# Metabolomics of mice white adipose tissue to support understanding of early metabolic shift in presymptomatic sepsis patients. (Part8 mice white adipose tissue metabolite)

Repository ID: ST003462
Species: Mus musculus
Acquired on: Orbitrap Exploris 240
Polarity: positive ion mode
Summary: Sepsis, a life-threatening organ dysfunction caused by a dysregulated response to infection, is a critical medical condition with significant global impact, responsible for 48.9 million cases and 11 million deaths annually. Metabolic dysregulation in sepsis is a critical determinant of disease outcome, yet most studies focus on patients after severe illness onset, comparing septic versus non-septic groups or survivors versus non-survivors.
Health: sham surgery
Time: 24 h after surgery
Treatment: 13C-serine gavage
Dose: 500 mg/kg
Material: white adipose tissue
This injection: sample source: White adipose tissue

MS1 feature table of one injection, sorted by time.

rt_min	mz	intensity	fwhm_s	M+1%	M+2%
12.56	546.488	7.5e4	22	-	-
12.56	701.410	7.0e4	18	-	-
12.58	434.852	6.9e4	30	-	-
12.59	565.855	8.0e4	9	-	-
12.59	315.253	7.8e4	29	-	-
12.60	200.165	8.1e4	29	-	-
12.60	543.842	8.1e4	36	-	-
12.60	469.295	7.0e4	24	-	-
12.61	716.552	1.4e5	11	-	-
12.61	466.374	1.2e5	9	-	-
12.61	467.301	7.4e4	5	-	-
12.62	197.117	7.4e4	60	-	-
12.63	369.384	6.7e4	22	-	-
12.65	70.065	7.7e4	79	-	-
12.65	359.243	7.6e4	53	-	-
12.65	272.258	7.3e4	12	-	-
12.65	237.221	7.2e4	9	-	-
12.66	631.393	7.9e4	27	-	-
12.66	347.125	7.5e4	9	-	-
12.66	760.465	6.6e4	7	-	-
12.67	672.525	2.2e5	11	46	-
12.67	384.837	6.7e4	7	-	-
12.67	73.969	6.7e4	7	-	-
12.68	700.262	7.8e4	17	-	-
12.68	640.535	7.1e4	5	-	-
12.69	230.890	8.2e4	25	-	-
12.69	70.073	6.9e4	22	-	-
12.69	207.159	6.8e4	16	-	-
12.70	343.296	7.1e4	44	-	-
12.70	355.286	6.8e4	14	-	-
12.71	628.499	2.8e5	13	-	-
12.74	629.503	1.1e5	11	-	-
12.74	557.348	8.4e4	24	-	-
12.74	199.126	7.6e4	30	-	-
12.76	719.703	8.4e4	21	-	-
12.76	300.290	6.7e4	16	-	-
12.77	584.473	3.6e5	12	36	-
12.77	469.329	7.1e4	14	-	-
12.77	565.855	7.0e4	5	-	-
12.79	230.183	7.4e4	16	-	-
12.79	215.126	6.7e4	16	-	-
12.80	285.221	1.4e5	8	-	-
12.80	99.080	9.1e4	219	-	-
12.80	503.799	8.2e4	29	-	-
12.80	448.350	6.9e4	9	-	-
12.81	365.303	8.0e4	5	-	-
12.81	111.080	7.5e4	30	-	-
12.81	579.361	7.0e4	19	-	-
12.82	540.447	4.1e5	13	35	-
12.82	325.199	9.1e4	84	-	-
12.82	331.889	8.1e4	50	-	-
12.84	115.039	1.4e5	18	-	-
12.84	625.588	9.1e4	10	-	-
12.84	253.180	7.8e4	11	-	-
12.84	614.484	6.7e4	8	-	-
12.85	168.102	7.6e4	28	-	-
12.85	337.932	7.6e4	5	-	-
12.85	67.054	7.5e4	30	-	-
12.85	237.221	6.9e4	8	-	-
12.87	494.173	9.8e4	5	-	-
12.87	125.032	6.8e4	33	-	-
12.88	496.421	3.7e5	13	30	-
12.88	445.120	1.1e5	7	-	-
12.88	517.778	8.2e4	37	-	-
12.88	113.096	7.5e4	93	-	-
12.88	177.956	7.2e4	26	-	-
12.88	319.284	6.6e4	14	-	-
12.88	454.767	6.6e4	7	-	-
12.89	619.527	8.0e4	7	-	-
12.89	279.232	7.8e4	33	-	-
12.89	716.552	7.5e4	5	-	-
12.89	184.133	6.7e4	5	-	-
12.91	682.598	7.8e4	38	-	-
12.91	233.175	7.3e4	30	-	-
12.91	127.075	6.9e4	7	-	-
12.92	507.793	8.0e4	16	-	-
12.92	556.441	6.8e4	9	-	-
12.93	304.261	2.6e5	6	-	-
12.93	190.988	9.1e4	116	-	-
12.93	543.841	8.2e4	7	-	-
12.93	127.112	7.5e4	51	-	-
12.93	532.710	7.1e4	47	-	-
12.94	452.394	2.9e5	14	32	-
12.94	408.368	1.7e5	14	-	-
12.94	361.222	7.8e4	11	-	-
12.94	719.703	7.4e4	10	-	-
12.94	521.773	7.3e4	26	-	-
12.95	193.970	9.6e4	92	-	-
12.96	115.039	1.2e5	8	-	-
12.96	131.070	8.6e4	107	-	-
12.96	103.075	8.3e4	24	-	-
12.96	230.890	7.7e4	10	-	-
12.97	193.122	9.3e4	115	-	-
12.97	522.597	8.3e4	16	-	-
12.97	415.211	7.0e4	16	-	-
12.97	549.507	6.7e4	24	-	-
12.99	103.050	7.7e4	9	-	-
12.99	804.489	6.7e4	9	-	-
13.00	379.263	3.0e5	8	36	-
13.00	628.500	2.0e5	6	39	-
13.00	397.272	1.2e5	11	-	-
13.00	535.335	9.5e4	34	-	-
13.00	608.385	8.7e4	3	-	-
13.00	378.266	8.1e4	6	-	-
13.00	213.185	7.7e4	58	-	-
13.00	269.211	7.7e4	90	-	-
13.00	343.295	6.9e4	16	-	-
13.01	357.280	3.1e5	7	24	-
13.01	686.576	2.7e5	5	39	-
13.01	371.296	1.3e5	7	-	-
13.01	97.101	1.1e5	38	-	-
13.01	183.138	8.9e4	157	-	-
13.01	531.134	8.5e4	3	-	-
13.01	326.147	7.7e4	11	-	-
13.01	246.178	7.1e4	52	-	-
13.01	184.144	7.0e4	5	-	-
13.01	279.093	6.7e4	5	-	-
13.02	388.323	3.8e5	7	21	-
13.02	257.247	2.3e5	7	-	-
13.02	709.540	1.2e5	4	-	-
13.02	75.950	1.2e5	5	-	-
13.02	453.191	1.2e5	4	-	-
13.02	187.133	7.5e4	6	-	-
13.03	691.529	3.6e5	4	43	-
13.03	203.086	2.6e5	12	-	-
13.03	373.311	2.2e5	6	-	-
13.03	431.209	2.0e5	6	-	-
13.03	684.203	1.2e5	11	-	-
13.03	387.326	1.2e5	5	-	-
13.03	271.263	1.2e5	5	-	-
13.03	395.237	1.1e5	5	-	-
13.03	380.337	8.6e4	20	-	-
13.03	716.437	8.2e4	20	-	-
13.03	185.154	8.2e4	11	-	-
13.03	543.842	7.6e4	13	-	-
13.03	137.132	7.4e4	12	-	-
13.03	144.102	6.9e4	14	-	-
13.04	85.101	9.7e4	133	-	-
13.04	86.060	9.2e4	17	-	-
13.04	297.242	6.7e4	31	-	-
13.05	584.473	2.5e5	7	32	-
13.05	393.278	2.1e5	7	-	-
13.05	139.075	8.2e4	19	-	-
13.06	270.279	1.7e5	9	-	-
13.06	439.203	9.6e4	5	-	-
13.07	423.275	7.3e4	22	-	-
13.08	243.195	9.3e4	107	-	-
13.08	213.185	7.8e4	7	-	-
13.08	402.358	7.5e4	5	-	-
13.10	237.185	1.1e5	36	-	-
13.10	477.301	1.1e5	47	-	-
13.10	230.183	7.4e4	11	-	-
13.10	609.881	7.4e4	7	-	-
13.10	199.133	7.2e4	11	-	-
13.11	127.112	7.9e4	101	-	-
13.11	133.959	7.0e4	17	-	-
13.12	540.447	2.5e5	7	32	-
13.12	471.795	7.0e4	13	-	-
13.13	183.174	9.3e4	90	-	-
13.13	429.369	7.4e4	6	-	-
13.13	89.964	7.0e4	47	-	-
13.14	230.890	7.1e4	12	-	-
13.14	454.767	6.9e4	9	-	-
13.16	672.525	1.5e5	11	45	-
13.16	446.801	8.7e4	89	-	-
13.16	579.361	7.4e4	11	-	-
13.17	296.899	9.1e4	66	-	-
13.18	557.348	9.1e4	24	-	-
13.18	535.335	9.1e4	18	-	-
13.19	628.499	2.3e5	9	34	-
13.19	253.180	9.7e4	52	-	-
13.19	760.463	9.2e4	22	-	-
13.19	143.107	7.8e4	30	-	-
13.19	207.159	7.4e4	13	-	-
13.21	804.489	8.5e4	5	-	-
13.22	522.598	6.7e4	9	-	-
13.23	215.126	6.8e4	32	-	-
13.24	174.962	7.1e4	26	-	-
13.24	206.988	6.8e4	9	-	-
13.25	408.368	1.0e5	8	-	-
13.26	477.301	7.8e4	11	-	-
13.26	185.154	7.0e4	31	-	-
13.27	87.084	2.1e5	5	-	-
13.27	213.185	7.7e4	18	-	-
13.27	503.799	6.8e4	30	-	-
13.29	584.473	2.3e5	11	34	-
13.29	434.852	7.1e4	28	-	-
13.29	365.303	6.9e4	19	-	-
13.30	656.495	7.6e4	9	-	-
13.30	359.243	7.2e4	18	-	-
13.31	540.447	2.7e5	10	35	-
13.31	131.070	8.8e4	99	-	-
13.33	804.489	8.1e4	9	-	-
13.33	439.379	7.9e4	32	-	-
13.33	135.102	7.6e4	63	-	-
13.33	701.409	7.2e4	7	-	-
13.33	88.022	7.2e4	74	-	-
13.33	279.232	7.0e4	24	-	-
13.34	319.284	7.0e4	11	-	-
13.35	517.778	8.1e4	72	-	-
13.35	181.987	7.2e4	18	-	-
13.36	143.107	6.7e4	12	-	-
13.37	497.424	8.0e4	9	-	-
13.38	470.812	7.3e4	5	-	-
13.39	521.773	7.4e4	34	-	-
13.40	346.274	8.1e4	5	-	-
13.40	106.086	6.7e4	26	-	-
13.40	467.301	6.6e4	9	-	-
13.41	452.395	2.2e5	10	-	-
13.42	496.421	2.5e5	11	-	-
13.42	612.468	9.5e4	11	-	-
13.42	163.075	7.3e4	16	-	-
13.47	579.361	7.6e4	19	-	-
13.47	225.185	7.6e4	22	-	-
13.48	573.359	6.8e4	11	-	-
13.48	453.398	6.7e4	9	-	-
13.49	408.368	1.1e5	15	-	-
13.49	514.789	7.0e4	3	-	-
13.50	568.442	1.2e5	10	-	-
13.50	535.335	7.5e4	9	-	-
13.51	303.289	1.4e5	12	-	-
13.51	380.301	8.8e4	8	-	-
13.51	719.703	7.4e4	34	-	-
13.52	199.126	7.3e4	23	-	-
13.52	197.117	7.2e4	63	-	-
13.52	326.147	6.9e4	12	-	-
13.55	287.269	7.3e4	12	-	-
13.55	187.133	7.1e4	36	-	-
13.56	427.391	2.1e5	6	-	-
13.57	127.075	8.2e4	66	-	-
13.57	270.279	6.6e4	5	-	-
13.58	70.073	7.5e4	41	-	-
13.58	508.457	6.6e4	11	-	-
13.59	524.416	1.1e5	13	-	-
13.59	84.044	7.2e4	5	-	-
13.59	150.112	6.6e4	24	-	-
13.60	197.154	7.0e4	33	-	-
13.60	337.272	6.8e4	18	-	-
13.61	350.326	6.7e4	38	-	-
13.62	331.889	7.3e4	16	-	-
13.62	337.932	7.0e4	14	-	-
13.63	518.812	7.4e4	14	-	-
13.63	704.213	7.1e4	3	-	-
13.63	135.969	6.8e4	12	-	-
13.66	454.767	7.0e4	9	-	-
13.66	369.384	6.7e4	18	-	-
13.67	133.959	6.9e4	32	-	-
13.68	716.553	8.3e4	5	-	-
13.69	526.431	9.5e4	76	-	-
13.70	480.390	1.0e5	14	-	-
13.70	148.977	6.8e4	7	-	-
13.71	199.126	7.4e4	3	-	-
13.71	163.075	7.0e4	61	-	-
13.72	672.526	1.2e5	7	-	-
13.73	270.279	7.4e4	10	-	-
13.75	524.372	1.0e5	8	-	-
13.75	532.710	7.8e4	48	-	-
13.75	564.359	7.8e4	41	-	-
13.75	367.376	7.2e4	16	-	-
13.76	73.969	7.0e4	35	-	-
13.78	628.499	1.8e5	9	-	-
13.78	230.890	7.3e4	20	-	-
13.78	199.133	6.7e4	36	-	-
13.78	148.097	6.7e4	31	-	-
13.78	196.126	6.6e4	8	-	-
13.78	168.102	6.6e4	3	-	-
13.79	357.300	1.3e5	7	-	-
13.79	379.282	1.2e5	11	-	-
13.79	340.394	1.1e5	22	-	-
13.80	366.373	2.5e5	30	-	-
13.80	464.431	7.8e4	9	-	-
13.81	281.246	1.1e5	19	-	-
13.81	587.868	8.3e4	53	-	-
13.81	629.503	6.8e4	4	-	-
13.81	143.107	6.7e4	9	-	-
13.82	177.956	7.9e4	86	-	-
13.83	246.178	8.2e4	40	-	-
13.84	584.473	2.4e5	8	35	-
13.84	441.298	9.2e4	87	-	-
13.84	174.962	8.9e4	34	-	-
13.84	568.442	8.5e4	6	-	-
13.85	142.086	7.5e4	4	-	-
13.85	150.112	7.2e4	26	-	-
13.85	125.032	7.1e4	44	-	-
13.86	503.799	8.1e4	29	-	-
13.86	152.969	7.5e4	45	-	-
13.86	489.314	7.3e4	8	-	-
13.86	518.812	7.2e4	15	-	-
13.88	543.842	8.7e4	43	-	-
13.88	528.767	7.9e4	76	-	-
13.88	619.527	7.6e4	58	-	-
13.88	129.048	7.5e4	22	-	-
13.88	760.463	7.4e4	17	-	-
13.88	193.159	6.8e4	18	-	-
13.90	70.073	7.9e4	18	-	-
13.90	579.361	7.5e4	17	-	-
13.90	521.828	6.9e4	9	-	-
13.91	467.301	7.7e4	5	-	-
13.92	540.447	3.0e5	7	35	-
13.92	308.295	9.4e4	6	-	-
13.92	237.185	7.4e4	24	-	-
13.92	103.075	7.1e4	36	-	-
13.92	285.206	6.8e4	18	-	-
13.93	153.127	8.4e4	36	-	-
13.94	671.236	6.6e4	15	-	-
13.95	87.085	1.9e5	7	-	-
13.95	332.289	6.6e4	9	-	-
13.96	207.159	6.8e4	37	-	-
13.96	470.812	6.7e4	24	-	-
13.97	496.421	3.4e5	7	27	-
13.97	206.988	8.3e4	44	-	-
13.97	665.460	7.7e4	16	-	-
13.97	521.773	7.7e4	22	-	-
13.97	448.350	7.4e4	11	-	-
13.97	524.416	6.6e4	5	-	-
13.98	469.296	8.7e4	26	-	-
14.00	654.259	5.7e5	50	-	-
14.00	650.307	9.9e4	43	-	-
14.01	87.083	1.9e5	21	-	-
14.01	256.300	6.6e4	4	-	-
14.03	229.143	7.9e4	24	-	-
14.03	103.050	7.7e4	44	-	-
14.03	244.227	7.4e4	10	-	-
14.03	257.247	7.2e4	36	-	-
14.04	452.395	3.1e5	7	27	-
14.04	649.303	3.0e5	49	-	-
14.04	359.243	8.0e4	39	-	-
14.04	601.374	7.6e4	49	-	-
14.04	168.102	7.1e4	11	-	-
14.06	434.852	7.2e4	33	-	-
14.06	320.316	7.1e4	4	-	-
14.07	303.289	3.0e5	7	-	-
14.07	543.842	8.3e4	23	-	-
14.08	408.368	2.1e5	8	-	-
14.09	518.369	9.8e4	9	-	-
14.09	568.442	7.1e4	10	-	-
14.10	391.342	1.0e5	7	-	-
14.12	420.405	7.3e4	12	-	-
14.13	632.277	2.5e5	50	28	-
14.13	655.262	1.7e5	44	-	-
14.13	347.315	1.5e5	7	-	-
14.13	364.342	1.4e5	9	-	-
14.13	172.170	8.1e4	122	-	-
14.13	357.300	7.9e4	11	-	-
14.13	265.253	7.5e4	12	-	-
14.13	518.812	7.2e4	13	-	-
14.13	144.102	6.6e4	7	-	-
14.14	379.282	1.1e5	12	-	-
14.14	431.777	7.1e4	38	-	-
14.14	380.301	6.7e4	6	-	-
14.14	549.455	6.6e4	11	-	-
14.15	365.303	8.4e4	25	-	-
14.16	297.279	1.9e5	11	-	-
14.17	670.233	2.3e5	45	-	-
14.17	535.335	1.0e5	47	-	-
14.17	106.086	6.8e4	27	-	-
14.18	477.301	8.0e4	42	-	-
14.18	331.889	7.8e4	46	-	-
14.18	587.868	7.3e4	7	-	-
14.19	99.080	8.1e4	54	-	-
14.19	524.415	7.3e4	6	-	-
14.20	573.359	6.9e4	4	-	-
14.21	471.796	6.9e4	24	-	-
14.23	190.988	8.6e4	58	-	-
14.23	206.988	7.5e4	9	-	-
14.23	532.710	7.3e4	11	-	-
14.24	554.410	9.0e4	23	-	-
14.26	467.301	7.9e4	7	-	-
14.26	246.178	7.0e4	9	-	-
14.27	192.008	8.2e4	28	-	-
14.27	804.490	7.0e4	13	-	-
14.27	70.073	7.0e4	16	-	-
14.28	623.388	7.0e4	6	-	-
14.28	489.315	6.9e4	5	-	-
14.29	304.942	6.8e4	14	-	-
14.30	549.456	7.3e4	5	-	-
14.32	521.828	9.4e4	28	-	-
14.32	152.969	7.3e4	20	-	-
14.34	115.039	1.4e5	91	-	-
14.34	445.288	8.4e4	6	-	-
14.35	168.102	7.6e4	12	-	-
14.37	154.123	6.9e4	16	-	-
14.38	97.101	6.8e4	11	-	-
14.39	457.329	8.0e4	9	-	-
14.39	553.116	8.0e4	11	-	-
14.39	245.051	6.9e4	14	-	-
14.39	328.012	6.9e4	14	-	-
14.39	337.932	6.8e4	8	-	-
14.39	268.227	6.8e4	24	-	-
14.40	326.147	8.0e4	59	-	-
14.40	469.296	8.0e4	18	-	-
14.40	103.075	7.0e4	22	-	-
14.41	491.309	9.9e4	131	-	-
14.41	341.269	9.4e4	7	-	-
14.41	225.185	7.8e4	10	-	-
14.41	653.408	7.2e4	5	-	-
14.42	279.232	7.1e4	30	-	-
14.42	691.350	6.9e4	9	-	-
14.43	119.086	6.8e4	14	-	-
14.45	371.226	1.0e5	15	-	-
